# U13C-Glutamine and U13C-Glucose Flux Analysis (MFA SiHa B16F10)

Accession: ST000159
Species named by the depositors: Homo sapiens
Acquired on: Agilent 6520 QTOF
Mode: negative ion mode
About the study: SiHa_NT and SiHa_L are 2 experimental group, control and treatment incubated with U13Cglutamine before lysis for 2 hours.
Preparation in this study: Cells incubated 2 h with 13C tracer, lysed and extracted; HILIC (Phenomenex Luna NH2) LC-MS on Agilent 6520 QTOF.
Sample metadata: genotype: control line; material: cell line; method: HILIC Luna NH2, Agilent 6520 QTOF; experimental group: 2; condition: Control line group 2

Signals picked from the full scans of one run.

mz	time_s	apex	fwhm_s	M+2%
309.113	357	1.4e3	14	-
829.593	357	1.2e3	63	-
468.160	357	1.0e3	20	-
174.058	358	2.0e3	36	-
983.005	358	1.5e3	4	-
329.095	358	1.0e3	10	-
637.213	358	9.4e2	8	-
182.045	359	9.9e2	18	-
876.606	360	8.5e2	8	-
347.099	360	8.4e2	10	-
830.593	361	1.5e3	53	-
253.019	361	1.4e3	23	-
816.571	361	9.9e2	32	-
777.570	362	1.6e3	31	-
388.128	362	1.3e3	14	-
388.816	362	1.0e3	42	-
753.546	362	9.7e2	25	-
220.060	362	8.5e2	19	-
249.030	363	2.3e3	13	-
210.916	363	1.0e3	18	-
275.106	364	1.5e3	175	-
326.030	364	1.2e3	55	-
854.598	365	1.8e3	43	-
288.073	365	9.2e2	7	-
186.973	365	8.9e2	15	-
256.235	365	8.4e2	20	-
389.307	366	1.5e3	182	-
779.564	367	8.9e2	25	-
481.081	367	8.8e2	6	-
832.596	367	8.5e2	13	-
392.291	368	1.6e3	64	-
120.038	368	1.5e3	37	-
155.946	369	1.5e3	150	-
880.022	369	1.3e3	232	-
227.201	369	1.3e3	81	-
370.107	369	9.3e2	9	-
263.026	370	1.2e3	29	-
599.239	371	1.4e3	6	-
329.094	371	1.3e3	19	-
304.059	371	8.7e2	36	-
802.589	372	1.0e3	53	-
289.057	373	1.9e3	11	-
274.053	373	1.5e3	61	-
317.117	373	1.1e3	9	-
332.267	373	9.0e2	36	-
232.924	374	1.9e3	71	-
343.094	374	1.8e3	17	-
372.067	374	1.8e3	19	-
375.129	374	1.2e3	24	-
229.129	374	1.2e3	9	-
258.920	374	1.1e3	54	-
208.934	374	1.1e3	21	-
156.988	374	8.9e2	17	-
831.592	375	1.1e3	49	-
336.896	375	1.0e3	39	-
272.102	376	1.2e3	87	-
833.592	376	9.5e2	16	-
416.142	377	1.4e3	34	-
258.923	378	9.6e2	10	-
736.528	379	1.0e3	30	-
292.891	379	8.7e2	25	-
208.937	380	1.2e3	14	-
248.044	380	1.0e3	12	-
202.051	380	8.5e2	29	-
321.108	381	1.7e3	12	-
818.584	382	2.1e3	9	-
229.092	382	1.8e3	26	-
285.046	382	1.2e3	10	-
171.134	383	1.2e3	11	-
253.018	384	1.2e3	7	-
413.169	385	1.6e3	59	-
251.071	385	1.0e3	17	-
407.156	385	9.8e2	40	-
208.070	386	2.1e3	158	-
174.054	386	1.5e3	16	-
248.049	386	9.1e2	12	-
173.957	388	2.1e3	174	-
325.032	388	1.7e3	56	-
335.137	388	1.5e3	28	-
251.076	388	9.2e2	9	-
442.135	389	2.0e3	44	-
352.142	389	1.4e3	41	-
243.084	389	1.2e3	16	-
291.105	390	1.0e3	38	-
417.077	391	2.3e3	7	-
635.208	391	1.9e3	77	-
375.133	391	1.4e3	46	-
210.916	392	1.1e3	64	-
444.135	392	1.0e3	58	-
288.066	392	9.3e2	45	-
304.064	392	8.5e2	7	-
217.029	393	9.7e2	27	-
792.568	395	2.9e3	76	-
171.137	395	1.2e3	13	-
285.047	395	1.0e3	11	-
636.208	395	1.0e3	34	-
345.098	396	1.8e3	15	-
367.243	396	1.7e3	48	-
125.001	396	1.1e3	37	-
398.119	396	1.0e3	43	-
212.079	396	1.0e3	23	-
288.071	396	9.1e2	11	-
327.027	396	9.0e2	20	-
334.139	397	1.1e3	31	-
796.572	397	1.1e3	39	-
355.160	397	8.5e2	8	-
335.139	398	2.0e3	28	-
417.075	398	2.0e3	9	-
828.601	398	1.1e3	29	-
388.126	399	2.8e3	52	-
249.032	400	2.5e3	46	-
442.139	400	1.9e3	28	-
291.104	400	1.2e3	35	-
105.038	400	1.2e3	9	-
794.558	401	2.1e3	66	-
795.573	401	1.8e3	47	-
289.060	402	1.8e3	67	-
628.541	402	1.1e3	56	-
854.582	402	1.0e3	30	-
256.095	403	2.9e3	55	-
835.534	404	2.6e3	40	-
355.154	404	9.9e2	13	-
220.060	405	1.2e3	18	-
233.048	405	1.1e3	6	-
432.145	406	1.5e3	37	-
367.243	406	1.4e3	25	-
827.611	406	1.4e3	56	-
192.987	406	1.1e3	38	-
248.047	406	9.3e2	5	-
197.020	407	1.8e3	49	-
259.106	408	1.5e3	19	-
160.043	408	1.5e3	23	-
797.567	408	1.3e3	54	-
428.111	408	1.2e3	31	-
435.152	408	9.8e2	55	-
186.973	408	8.8e2	20	-
355.092	409	1.7e3	38	-
407.156	409	1.2e3	5	-
599.500	409	1.1e3	34	-
168.042	409	1.1e3	35	-
573.483	410	2.4e3	32	-
171.137	410	1.4e3	56	-
167.065	410	1.2e3	40	-
580.502	410	1.1e3	11	-
227.203	410	9.4e2	6	-
286.100	411	1.1e3	39	-
576.491	411	1.0e3	31	-
205.158	411	9.8e2	55	-
390.132	411	8.5e2	9	-
824.593	412	2.0e3	62	-
717.525	412	1.2e3	45	-
578.498	412	1.1e3	29	-
251.074	412	9.6e2	16	-
352.857	412	9.1e2	31	-
837.545	413	2.4e3	54	-
430.062	413	1.6e3	32	-
580.507	413	1.2e3	27	-
404.137	413	9.4e2	20	-
574.481	414	2.4e3	31	-
329.093	414	2.0e3	4	-
326.030	414	1.9e3	4	-
292.073	414	1.8e3	40	-
536.504	414	1.5e3	33	-
253.018	414	1.3e3	29	-
348.151	414	1.2e3	27	-
582.511	414	1.0e3	19	-
158.083	414	9.1e2	12	-
600.235	415	1.5e3	48	-
334.140	415	1.2e3	19	-
355.097	416	1.4e3	20	-
479.176	416	1.1e3	52	-
839.552	416	1.0e3	26	-
347.102	416	8.7e2	11	-
432.147	417	1.3e3	23	-
575.482	417	1.0e3	29	-
811.533	417	9.6e2	32	-
758.496	417	9.1e2	21	-
261.057	417	9.0e2	16	-
596.526	417	8.5e2	35	-
448.304	418	1.9e3	24	-
825.602	418	1.4e3	55	-
74.025	418	9.4e2	27	-
768.544	419	1.3e3	64	-
212.076	420	1.1e3	46	-
829.616	420	1.1e3	55	-
174.054	421	1.3e3	36	-
352.141	421	1.2e3	5	-
758.512	421	1.0e3	15	-
117.058	422	1.2e3	19	-
227.202	422	1.1e3	23	-
828.609	422	9.4e2	37	-
465.169	423	2.8e3	47	-
810.526	423	1.9e3	22	-
359.115	423	9.9e2	18	-
716.524	424	2.7e3	69	-
744.548	424	1.2e3	71	-
699.497	424	1.0e3	67	-
239.071	424	9.7e2	10	-
78.959	424	8.6e2	24	-
601.233	425	1.0e3	41	-
810.530	426	1.6e3	55	-
407.158	427	1.4e3	17	-
136.936	428	2.8e3	182	-
325.034	428	8.9e2	9	-
177.041	429	1.8e3	124	-
115.078	429	8.8e2	10	-
270.879	429	8.8e2	71	-
352.141	430	9.8e2	16	-
209.069	430	9.1e2	42	-
618.430	431	2.4e3	21	26
433.072	431	2.0e3	12	-
258.922	431	1.0e3	17	-
359.118	431	9.1e2	13	-
259.106	431	9.0e2	11	-
811.529	431	9.0e2	31	-
435.076	432	1.6e3	16	-
466.177	432	1.2e3	6	-
239.075	432	1.0e3	10	-
98.952	432	9.2e2	8	-
679.157	432	9.0e2	14	105
700.505	432	9.0e2	25	-
208.069	433	2.4e3	9	-
487.080	433	2.2e3	20	-
616.429	433	2.2e3	23	-
80.917	433	1.1e3	23	-
174.956	434	1.7e3	114	-
78.919	434	1.4e3	19	-
600.233	434	1.3e3	23	-
292.987	434	1.2e3	18	-
272.103	434	1.2e3	32	-
389.038	434	1.0e3	11	-
292.075	434	9.4e2	10	-
796.561	434	8.5e2	16	-
292.889	434	8.4e2	39	-
485.082	435	1.8e3	23	-
229.091	435	1.2e3	19	-
674.492	435	9.3e2	24	-
435.071	436	2.1e3	12	-
352.856	436	9.5e2	35	-
261.059	436	9.3e2	10	-
743.541	437	1.7e3	67	-
848.612	437	1.3e3	69	-
486.084	437	9.5e2	23	-
186.972	437	8.9e2	15	-
565.063	437	8.5e2	8	-
235.181	438	2.3e3	56	-
967.999	438	8.9e2	37	-
336.899	438	8.9e2	36	-
245.089	439	2.0e3	19	-
116.962	439	1.9e3	113	-
433.077	439	1.8e3	11	-
120.039	439	1.4e3	135	-
174.954	439	1.3e3	6	-
212.080	440	1.1e3	10	-
788.534	441	1.4e3	12	-
174.058	441	1.1e3	6	-
795.570	441	9.5e2	21	77
254.960	441	8.7e2	36	-
291.096	442	9.8e2	9	-
345.093	444	1.9e3	6	-
389.305	444	1.2e3	21	-
134.972	444	9.3e2	36	-
334.137	444	9.2e2	19	-
115.075	444	9.1e2	16	-
177.038	445	1.8e3	15	-
208.070	446	2.4e3	85	-
129.088	446	1.1e3	15	-
233.046	446	1.1e3	20	-
121.030	447	1.5e3	36	-
839.558	447	1.3e3	62	-
275.102	447	1.3e3	5	-
223.053	447	9.8e2	15	-
193.054	448	2.8e3	102	-
190.053	448	2.7e3	23	-
465.165	448	2.1e3	15	-
391.123	448	1.8e3	18	-
221.055	448	1.6e3	10	-
846.599	449	2.7e3	63	-
845.611	449	2.3e3	65	-
321.109	449	8.8e2	22	-
173.092	450	2.0e3	30	-
280.027	450	2.0e3	7	-
763.525	451	1.4e3	30	-
94.980	451	9.3e2	15	-
519.111	452	1.6e3	46	-
227.201	452	1.2e3	44	-
825.589	452	1.0e3	28	-
378.102	452	8.7e2	9	-
628.543	453	1.1e3	47	-
440.178	454	2.0e3	26	-
939.643	454	1.4e3	29	-
147.064	454	1.4e3	19	-
849.607	454	1.1e3	35	-
329.095	454	8.9e2	10	-
774.534	455	2.2e3	51	-
442.135	455	1.7e3	20	-
762.524	455	1.5e3	26	-
174.056	455	1.2e3	35	-
838.557	456	1.9e3	46	-
366.149	457	2.0e3	29	-
238.025	457	1.7e3	29	-
534.223	457	1.4e3	24	-
777.552	457	8.6e2	11	-
940.645	457	8.4e2	28	-
521.112	458	9.6e2	47	-
248.045	458	9.4e2	40	-
355.031	458	8.6e2	28	-
384.123	459	2.4e3	25	-
421.079	460	2.0e3	21	-
276.057	460	1.7e3	13	-
61.988	460	1.0e3	23	-
497.202	460	9.2e2	18	-
654.559	460	9.1e2	35	-
360.129	460	9.0e2	23	-
263.003	460	8.8e2	11	-
209.067	460	8.6e2	28	-
466.158	460	8.5e2	17	-
296.000	461	1.8e3	37	-
164.064	461	1.5e3	17	-
775.539	461	1.2e3	46	-
388.129	461	1.2e3	36	-
304.060	461	1.0e3	27	-
158.081	461	8.7e2	21	-
640.227	461	8.5e2	22	-
280.025	462	2.5e3	26	-
289.058	462	1.7e3	14	-
290.062	462	1.1e3	19	-
272.101	462	9.5e2	5	-
261.055	462	9.3e2	28	-
134.060	463	2.4e3	26	-
276.052	463	2.0e3	34	-
390.123	463	1.2e3	31	-
361.139	463	1.0e3	16	-
286.099	463	9.9e2	45	-
762.525	463	9.7e2	12	-
254.003	463	8.4e2	12	-
393.139	464	1.8e3	19	-
391.127	464	1.4e3	16	-
329.091	464	1.1e3	23	-
349.077	464	1.0e3	8	-
318.143	464	9.0e2	9	-
965.661	465	9.5e2	22	-
258.920	466	1.2e3	10	-
152.001	466	9.2e2	18	-
326.033	466	8.9e2	14	-
177.041	467	1.7e3	53	-
143.107	467	1.2e3	47	-
345.092	468	2.0e3	28	-
278.042	468	1.4e3	24	-
352.081	468	8.5e2	11	-
289.063	469	1.6e3	6	-
347.088	469	1.1e3	15	-
174.060	469	1.0e3	40	-
331.089	469	8.8e2	7	-
444.132	471	9.7e2	53	-
214.144	472	2.0e3	32	-
233.047	472	9.3e2	14	-
174.955	473	1.6e3	70	-
171.136	473	9.7e2	18	-
343.043	474	1.5e3	14	-
349.067	474	8.5e2	11	-
478.162	475	1.6e3	33	-
343.034	475	1.5e3	19	-
329.085	475	1.0e3	9	-
326.030	476	1.3e3	32	-
208.072	478	1.9e3	12	-
179.056	478	1.7e3	15	-
164.069	478	1.3e3	14	-
381.109	478	1.2e3	27	-
352.855	478	9.5e2	52	-
272.103	479	1.2e3	43	-
271.003	480	2.7e3	18	-
407.153	480	9.6e2	32	-
286.977	481	8.6e2	16	-
212.077	481	8.4e2	8	-
327.057	482	2.1e3	11	-
125.005	483	2.7e3	30	-
163.999	483	1.0e3	22	-
245.093	483	9.3e2	9	-
751.547	484	1.7e3	79	-
286.100	484	9.5e2	45	-
761.531	485	8.6e2	5	-
465.164	486	2.2e3	30	-
434.129	486	1.1e3	25	-
326.031	487	1.3e3	26	-
266.149	487	1.1e3	42	-
291.101	488	9.1e2	8	-
778.576	488	9.1e2	13	-
210.920	489	1.2e3	21	-
289.061	490	1.8e3	48	-
254.959	490	8.7e2	33	-
233.046	494	1.3e3	18	-
291.098	494	1.0e3	6	-
124.999	495	1.9e3	15	-
392.289	495	1.5e3	99	-
156.948	495	1.2e3	38	-
171.138	495	1.2e3	28	-
319.133	495	1.1e3	10	-
132.935	495	9.7e2	26	-
134.973	495	9.4e2	20	-
